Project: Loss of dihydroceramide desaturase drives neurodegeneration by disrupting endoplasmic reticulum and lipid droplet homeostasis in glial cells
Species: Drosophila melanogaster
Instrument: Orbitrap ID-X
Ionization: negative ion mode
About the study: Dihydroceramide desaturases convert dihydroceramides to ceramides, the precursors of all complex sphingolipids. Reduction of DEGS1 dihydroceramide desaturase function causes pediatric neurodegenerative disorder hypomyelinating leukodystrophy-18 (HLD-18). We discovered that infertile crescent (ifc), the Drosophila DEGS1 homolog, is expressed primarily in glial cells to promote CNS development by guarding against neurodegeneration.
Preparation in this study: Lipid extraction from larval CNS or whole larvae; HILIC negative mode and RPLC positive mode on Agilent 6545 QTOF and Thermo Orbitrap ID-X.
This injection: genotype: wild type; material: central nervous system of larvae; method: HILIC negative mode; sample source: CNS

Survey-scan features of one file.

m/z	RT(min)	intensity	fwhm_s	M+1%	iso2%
176.961	10.73	4.1e3	15	-	-
164.072	10.73	3.7e3	31	-	-
570.849	10.73	3.5e3	17	-	-
120.057	10.73	3.5e3	37	-	-
216.934	10.73	3.4e3	171	-	-
394.872	10.73	3.4e3	56	-	-
112.040	10.73	3.0e3	50	-	-
160.025	10.73	2.9e3	13	-	-
200.953	10.73	2.8e3	77	-	-
158.950	10.73	2.7e3	21	-	-
105.046	10.73	2.7e3	23	-	-
154.026	10.73	2.7e3	12	-	-
414.859	10.73	2.3e3	33	-	-
217.021	10.73	2.2e3	17	-	-
171.139	10.73	2.1e3	35	-	-
184.051	10.73	2.1e3	40	-	-
724.833	10.73	1.9e3	98	-	-
156.057	10.73	1.9e3	27	-	-
92.022	10.76	9.0e3	304	-	-
91.040	10.76	6.1e3	302	-	-
96.009	10.76	5.5e3	29	-	-
144.975	10.76	5.4e3	10	-	-
162.982	10.76	3.3e3	62	-	-
87.045	10.76	3.2e3	17	-	-
139.051	10.76	2.9e3	14	-	-
115.051	10.76	2.6e3	27	-	-
81.046	10.76	2.5e3	27	-	-
166.957	10.76	2.3e3	70	-	-
113.024	10.76	2.1e3	31	-	-
110.025	10.79	3.0e3	25	-	-
94.030	10.79	2.5e3	12	-	-
94.993	10.79	2.5e3	33	-	-
102.020	10.83	4.9e3	143	-	-
170.036	10.83	1.9e3	87	-	-
98.025	10.86	2.4e4	29	-	-
125.900	10.86	5.8e3	14	-	-
111.020	10.86	5.8e3	42	-	-
142.051	10.86	5.7e3	95	-	-
102.056	10.86	4.5e3	29	-	-
130.051	10.86	4.5e3	23	-	-
141.030	10.86	3.6e3	12	-	-
129.019	10.86	3.4e3	48	-	-
112.004	10.86	3.1e3	12	-	-
146.036	10.86	2.3e3	41	-	-
105.046	10.86	2.3e3	8	-	-
160.025	10.86	1.9e3	8	-	-
91.030	10.89	2.1e4	12	9	-
89.024	10.89	2.0e4	54	-	-
144.975	10.89	5.6e3	17	-	-
125.036	10.89	3.8e3	21	-	-
85.029	10.89	3.0e3	23	-	-
107.050	10.89	2.4e3	39	-	-
154.026	10.89	2.3e3	8	-	-
143.108	10.89	2.3e3	23	-	-
156.056	10.89	1.8e3	19	-	-
173.494	10.92	4.6e3	29	-	-
106.041	10.92	4.2e3	37	-	-
173.102	10.92	3.5e3	19	-	-
173.102	10.96	2.2e4	15	-	-
131.081	10.96	1.1e4	10	-	-
178.060	10.96	5.7e3	15	-	-
371.051	10.96	5.5e3	17	-	-
525.034	10.96	5.2e3	15	-	-
195.086	10.96	4.9e3	14	-	-
107.934	10.96	4.5e3	19	-	-
100.040	10.96	3.7e3	23	-	-
120.057	10.96	3.4e3	8	-	-
568.997	10.96	2.4e3	12	-	-
117.046	10.96	2.1e3	14	-	-
161.047	10.96	1.9e3	23	-	-
393.032	10.96	1.8e3	17	-	-
98.025	10.99	2.2e4	8	-	-
134.047	10.99	1.1e4	17	8	-
156.078	10.99	3.4e3	14	-	-
547.015	10.99	3.3e3	14	-	-
136.040	10.99	3.2e3	8	-	-
127.051	10.99	2.9e3	25	-	-
167.036	10.99	2.4e3	132	-	-
700.999	10.99	2.2e3	10	-	-
122.036	10.99	2.1e3	33	-	-
196.867	10.99	2.1e3	107	-	-
174.101	10.99	2.0e3	10	-	-
169.098	10.99	2.0e3	19	-	-
156.041	10.99	1.8e3	27	-	-
132.020	11.02	6.1e3	83	-	-
138.031	11.02	4.7e3	12	-	-
162.031	11.02	3.4e3	97	-	-
87.045	11.02	2.9e3	8	-	-
127.015	11.02	2.5e3	42	-	-
158.047	11.02	2.2e3	29	-	-
74.025	11.05	2.5e4	33	-	-
125.900	11.05	5.6e3	19	-	-
137.035	11.05	3.9e3	16	-	-
118.041	11.05	3.8e3	58	-	-
111.056	11.05	3.5e3	19	-	-
141.030	11.05	3.4e3	19	-	-
148.051	11.05	2.8e3	16	-	-
98.967	11.05	2.3e3	10	-	-
153.030	11.05	2.2e3	12	-	-
98.025	11.08	2.4e4	14	-	-
155.046	11.08	3.7e3	31	-	-
103.015	11.08	3.4e3	14	-	-
171.103	11.08	3.2e3	44	-	-
147.030	11.08	3.1e3	46	-	-
202.062	11.08	2.0e3	48	-	-
85.004	11.08	1.9e3	15	-	-
117.046	11.08	1.9e3	10	-	-
102.056	11.12	4.3e3	25	-	-
130.051	11.12	3.9e3	23	-	-
158.036	11.12	3.2e3	27	-	-
158.950	11.12	2.6e3	19	-	-
109.041	11.15	4.8e3	19	-	-
133.041	11.15	4.2e3	35	-	-
181.052	11.15	3.9e3	163	-	-
136.040	11.15	3.5e3	19	-	-
86.025	11.15	2.8e3	14	-	-
122.025	11.15	2.4e3	10	-	-
114.936	11.18	7.2e3	71	-	-
78.959	11.18	6.7e3	21	-	-
191.020	11.18	6.6e3	48	-	-
125.036	11.18	3.8e3	46	-	-
87.045	11.18	2.7e3	8	-	-
147.030	11.18	2.6e3	8	-	-
81.046	11.18	2.4e3	14	-	-
230.914	11.21	4.5e3	173	-	-
135.945	11.21	4.3e3	8	-	-
117.019	11.21	4.2e3	21	-	-
124.040	11.21	3.7e3	10	-	-
116.934	11.21	3.3e3	85	-	-
94.030	11.21	2.3e3	10	-	-
146.025	11.21	2.1e3	19	-	-
155.036	11.21	1.9e3	37	-	-
111.056	11.25	3.3e3	14	-	-
143.035	11.25	2.9e3	25	-	-
162.982	11.25	2.8e3	31	-	-
105.046	11.25	2.7e3	10	-	-
129.038	11.25	2.5e3	35	-	-
146.036	11.25	2.1e3	44	-	-
143.071	11.25	1.9e3	43	-	-
99.019	11.28	8.3e3	31	-	-
157.123	11.28	4.8e3	21	-	-
88.004	11.28	4.7e3	85	-	-
96.009	11.28	4.3e3	39	-	-
144.020	11.28	3.2e3	56	-	-
139.051	11.28	2.6e3	23	-	-
137.940	11.28	2.0e3	18	-	-
388.868	11.28	2.0e3	46	-	-
99.045	11.28	1.9e3	62	-	-
91.030	11.31	2.1e4	25	-	-
157.052	11.31	1.1e4	23	-	-
101.024	11.31	8.1e3	323	-	-
114.056	11.31	6.3e3	80	-	-
93.019	11.31	5.5e3	89	-	-
125.900	11.31	5.4e3	29	-	-
176.961	11.31	4.3e3	35	-	-
160.025	11.31	2.9e3	27	-	-
158.950	11.31	2.9e3	17	-	-
150.056	11.31	2.2e3	53	-	-
170.997	11.31	2.1e3	39	-	-
108.045	11.31	1.8e3	41	-	-
101.036	11.31	1.8e3	48	-	-
111.020	11.34	5.7e3	63	-	-
74.994	11.34	4.3e3	44	-	-
76.970	11.34	4.2e3	29	-	-
110.025	11.34	3.2e3	37	-	-
107.050	11.34	3.0e3	37	-	-
115.051	11.34	2.8e3	52	-	-
135.056	11.34	2.1e3	25	-	-
98.025	11.38	2.0e4	10	-	-
113.036	11.38	1.8e4	102	-	-
115.040	11.38	3.2e3	16	-	-
157.949	11.38	2.4e3	56	-	-
111.056	11.41	3.3e3	56	-	-
94.993	11.41	3.0e3	39	-	-
127.897	11.41	2.4e3	39	-	-
137.940	11.41	2.1e3	10	-	-
114.936	11.44	6.1e3	21	-	-
108.020	11.44	3.3e3	8	-	-
154.026	11.44	3.1e3	27	-	-
142.041	11.44	3.1e3	25	-	-
93.035	11.44	2.9e3	27	-	-
134.036	11.44	2.2e3	60	-	-
90.971	11.47	1.1e4	225	-	-
394.872	11.47	3.4e3	46	-	-
123.056	11.47	3.1e3	81	-	-
87.045	11.47	2.7e3	15	-	-
105.046	11.47	2.7e3	27	-	-
187.097	11.47	2.4e3	75	-	-
166.957	11.47	2.1e3	10	-	-
155.036	11.47	2.0e3	31	-	-
350.913	11.47	1.9e3	12	-	-
218.921	11.47	1.8e3	66	-	-
175.960	11.51	3.4e3	35	-	-
108.045	11.51	1.9e3	17	-	-
132.020	11.54	6.1e3	60	-	-
112.040	11.54	2.9e3	12	-	-
136.040	11.54	2.9e3	13	-	-
144.057	11.54	2.8e3	60	-	-
122.036	11.54	2.2e3	15	-	-
194.906	11.57	6.4e3	12	-	-
